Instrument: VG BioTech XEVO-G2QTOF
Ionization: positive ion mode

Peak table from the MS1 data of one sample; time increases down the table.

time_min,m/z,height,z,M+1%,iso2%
7.91,130.966,3.7e2,-,-,-
7.93,169.979,4.7e2,-,-,-
7.93,154.991,3.9e2,-,-,-
7.94,154.988,3.4e2,-,-,-
7.96,141.984,3.7e2,-,-,-
7.97,139.986,4.5e2,-,-,-
7.97,323.145,4.3e2,1,21,-
7.97,112.018,7.7e2,-,-,-
7.98,184.986,4.0e2,-,-,-
7.99,318.301,8.1e2,-,-,-
7.99,154.989,3.8e2,-,-,-
7.99,130.969,3.8e2,-,-,-
8.00,186.958,5.8e2,-,-,-
8.01,154.990,3.5e2,-,-,-
8.03,318.298,4.7e2,-,-,-
8.04,182.985,4.5e2,-,-,-
8.05,110.020,6.7e2,-,-,-
8.05,323.144,6.6e2,-,-,-
8.05,184.985,4.8e2,-,-,-
8.06,323.147,4.4e2,-,-,-
8.06,112.017,7.1e2,-,-,-
8.07,113.059,3.5e2,-,-,-
8.07,186.958,5.0e2,-,-,-
8.08,323.148,5.1e2,-,-,-
8.08,139.990,4.2e2,-,-,-
8.08,154.990,4.2e2,-,-,-
8.08,113.059,4.2e2,-,-,-
8.08,186.954,3.7e2,-,-,-
8.08,130.050,4.9e2,-,-,-
8.09,112.018,9.0e2,-,-,-
8.09,169.977,5.0e2,-,-,-
8.09,323.143,3.5e2,-,-,-
8.10,186.957,5.6e2,-,-,-
8.10,323.148,4.7e2,-,-,-
8.11,233.194,3.5e2,-,-,-
8.11,169.974,3.7e2,-,-,-
8.11,184.985,3.7e2,-,-,-
8.12,323.142,4.2e2,-,-,-
8.13,169.979,4.6e2,-,-,-
8.13,154.991,3.8e2,1,20,-
